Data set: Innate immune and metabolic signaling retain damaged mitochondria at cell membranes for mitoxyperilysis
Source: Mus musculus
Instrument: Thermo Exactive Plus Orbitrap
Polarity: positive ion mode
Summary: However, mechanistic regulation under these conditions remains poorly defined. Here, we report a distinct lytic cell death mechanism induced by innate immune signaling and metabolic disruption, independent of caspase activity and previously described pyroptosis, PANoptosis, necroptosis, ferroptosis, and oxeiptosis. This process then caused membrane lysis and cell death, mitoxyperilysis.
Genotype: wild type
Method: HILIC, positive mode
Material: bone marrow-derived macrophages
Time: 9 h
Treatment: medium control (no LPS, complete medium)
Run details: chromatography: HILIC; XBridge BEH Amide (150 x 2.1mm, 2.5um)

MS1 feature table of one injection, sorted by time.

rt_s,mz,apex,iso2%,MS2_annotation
9,183.1620,6.9e6,-,
46,70.0652,5.4e6,-,
58,82.0525,9.1e7,7,
58,81.0447,3.6e7,-,
58,85.0396,2.3e7,-,
58,60.0446,7.4e6,-,
58,140.0817,6.0e6,-,
58,67.0292,5.3e6,-,
58,83.0603,5.3e6,-,C4H7N2+
58,72.0682,3.4e6,-,
67,139.0739,5.4e6,-,
81,124.0868,2.2e8,-,
81,271.2625,2.3e7,2,C17H35O2+
81,297.2779,6.6e6,-,
81,83.0558,3.8e6,-,
92,85.0396,2.8e7,-,
92,98.0712,1.3e7,-,C4H8N3+
92,99.0552,9.9e6,-,
92,100.0630,6.2e6,-,
104,101.0709,3.5e6,-,
108,81.0447,3.9e7,-,
108,163.0977,1.2e7,-,
108,167.0926,1.0e7,-,
108,124.0830,8.7e6,-,
108,149.0821,7.1e6,-,
108,83.0603,6.3e6,-,C4H7N2+
118,84.0556,6.0e6,-,
118,67.0292,5.4e6,-,
118,179.0926,4.8e6,-,C8H11N4O+
118,72.0682,3.8e6,-,
134,107.0603,4.1e6,-,
143,84.0556,6.1e6,-,
145,123.0790,1.3e8,-,
145,83.0558,3.9e6,-,
175,167.0926,8.2e6,-,
191,309.1113,1.3e8,2,C19H17O4+
191,382.2003,2.3e7,3,
191,354.1691,2.1e7,3,C21H24NO4+
191,331.0932,1.3e7,1,C19H16NaO4+
191,163.0388,7.9e6,-,
193,74.0963,5.8e8,-,
209,684.2005,3.9e6,38,
212,610.1823,2.3e7,30,
212,536.1652,6.4e6,23,
212,638.2139,3.8e6,29,
214,736.5409,2.1e7,13,
214,708.5093,2.1e7,12,
214,663.4523,1.6e7,10,
214,680.4778,4.0e6,12,
214,685.4331,3.9e6,10,
221,531.2737,3.3e6,-,
223,334.1771,2.0e7,31,
226,149.0821,6.8e6,-,
226,84.0556,6.7e6,-,
226,67.0292,5.8e6,-,
228,430.2426,1.4e8,3,C21H36NO8+
228,357.2136,8.8e6,-,
228,312.3253,4.3e6,-,
228,713.4194,4.1e6,9,
228,574.2846,3.3e6,-,
233,85.0396,2.0e7,-,
233,83.0603,6.6e6,-,C4H7N2+
233,100.0630,3.8e6,-,
235,298.3096,4.7e6,-,C19H40NO+
240,203.1388,1.3e7,-,C9H19N2O3+
242,368.2633,4.7e6,-,C17H38NO7+
242,373.2186,3.9e6,-,
244,293.1951,2.6e7,-,C14H29O6+
244,315.1769,1.7e7,-,
244,338.2528,1.6e7,-,C16H36NO6+
244,393.2850,7.2e6,-,
244,310.2216,7.1e6,-,C14H32NO6+
244,269.1353,6.6e6,-,
244,292.2111,6.6e6,-,C14H30NO5+
244,247.1535,5.1e6,-,
244,113.0596,4.4e6,-,
244,376.2585,3.7e6,-,
246,257.1354,1.2e7,-,C11H22NaO5+
246,449.3477,1.2e7,-,
246,101.0597,1.0e7,-,
246,280.2111,9.8e6,-,
246,235.1536,9.0e6,-,C11H23O5+
246,421.3163,7.6e6,-,
249,243.1198,9.5e6,-,
249,221.1380,6.5e6,-,
249,266.1956,3.8e6,-,
249,87.0440,3.4e6,-,
251,279.1795,1.2e7,-,C13H27O6+
251,301.1613,8.7e6,-,
251,460.2533,4.6e6,-,
251,237.1480,3.3e6,-,
253,172.1330,2.1e7,-,C9H17NO2 [M+H]+
253,220.1459,1.4e7,31,
253,324.2371,1.2e7,-,C15H34NO6+
253,329.1925,7.1e6,-,
253,265.1639,4.6e6,-,C12H25O6+
253,296.2059,3.8e6,-,C13H30NO6+
253,287.1458,3.8e6,-,C12H24NaO6+
253,352.2683,3.7e6,-,
258,271.1509,2.1e7,-,
258,294.2266,9.9e6,-,C14H32NO5+
258,249.1691,7.2e6,-,C12H25O5+
260,185.1147,1.3e7,-,
263,109.1011,6.9e6,-,C8H13+
265,115.0753,4.4e6,-,
267,213.1095,2.2e7,-,
267,191.1276,1.1e7,-,
267,236.1852,8.2e6,-,
272,257.1354,1.1e7,-,
272,280.2112,5.3e6,-,C13H30NO5+
272,235.1536,3.6e6,-,C11H23O5+
274,185.1284,8.1e6,-,
274,127.0865,4.6e6,-,
276,440.4090,1.2e7,-,C27H54NO3+
276,221.1048,1.0e7,31,
276,468.4404,7.4e6,-,
279,85.0396,2.2e7,-,
279,483.6458,5.0e6,-,
281,415.2105,6.4e7,3,
281,309.2263,4.2e7,-,C15H33O6+
281,331.2082,4.0e7,-,
281,354.2840,1.7e7,-,C17H40NO6+
281,167.0926,8.6e6,-,
281,119.0854,8.6e6,-,
281,389.2525,8.5e6,-,
281,60.0446,6.4e6,-,
281,149.0821,5.8e6,-,
281,67.0292,5.2e6,-,
281,583.3758,5.0e6,-,
281,846.4383,4.1e6,15,
281,176.1055,3.5e6,-,
283,273.1666,6.7e7,1,
283,251.1847,6.2e7,1,
283,460.2685,5.7e7,4,C26H38NO6+
283,488.2999,3.4e7,4,
283,432.2371,3.1e7,3,
283,296.2424,1.7e7,-,
283,441.7870,1.5e7,-,
283,294.8602,8.8e6,-,
283,437.1925,7.0e6,-,
283,252.1654,4.4e6,-,
283,326.2528,4.3e6,-,
283,117.0909,3.9e6,-,
283,281.1377,3.3e6,-,
283,199.0939,3.3e6,-,
288,300.1979,5.4e7,-,
288,599.3892,2.4e7,7,
288,274.2119,1.1e7,-,
288,358.2579,7.0e6,-,C19H36NO5+
288,246.1807,4.5e6,-,
288,201.1232,4.0e6,-,
290,67.0292,5.1e6,-,
290,360.2371,4.6e6,-,C18H34NO6+
292,124.0868,2.4e8,-,
292,123.0791,1.1e8,-,
292,82.0525,8.6e7,-,
294,316.2110,3.1e8,1,
294,252.1654,4.5e6,-,
294,199.1440,3.9e6,-,
297,300.1980,3.2e7,-,
297,122.0964,3.0e7,-,
297,635.3652,3.7e6,29,
297,244.1902,3.4e6,-,
299,146.1175,9.7e6,-,C7H16NO2+
299,445.6352,5.1e6,-,
299,164.0739,4.2e6,-,
299,334.4780,3.6e6,-,
299,86.0964,3.3e6,-,
301,317.1926,3.3e7,-,
301,352.2320,5.3e6,-,
301,351.2423,5.2e6,-,
301,526.3607,4.4e6,-,
304,259.1510,6.7e7,1,
304,295.2108,3.6e7,-,C14H31O6+
304,111.1168,2.0e7,-,C8H15+
304,340.2684,1.3e7,-,
304,69.0699,5.1e6,-,
304,312.2373,4.8e6,-,
304,161.1171,3.5e6,-,
306,237.1692,5.8e7,-,C11H25O5+
306,282.2268,1.7e7,-,
306,84.0556,7.1e6,-,
308,316.2110,1.2e8,-,C16H30NO5+
308,215.1251,1.2e8,1,
308,187.1440,9.1e7,-,C9H19N2O2+
308,193.1433,7.3e7,-,C9H21O4+
308,238.2008,3.5e7,-,
308,117.0909,1.6e7,13,C6H13O2+
308,210.1698,6.4e6,-,
308,185.1283,3.8e6,-,
310,245.1354,5.0e7,-,
310,223.1536,3.7e7,-,
310,179.1276,2.4e7,-,
310,303.1770,2.2e7,-,
310,297.1325,1.8e7,-,
310,169.1334,1.2e7,-,
310,431.2055,8.9e6,-,
310,103.0753,7.8e6,-,
310,133.0647,6.0e6,-,
310,88.0756,4.0e6,-,
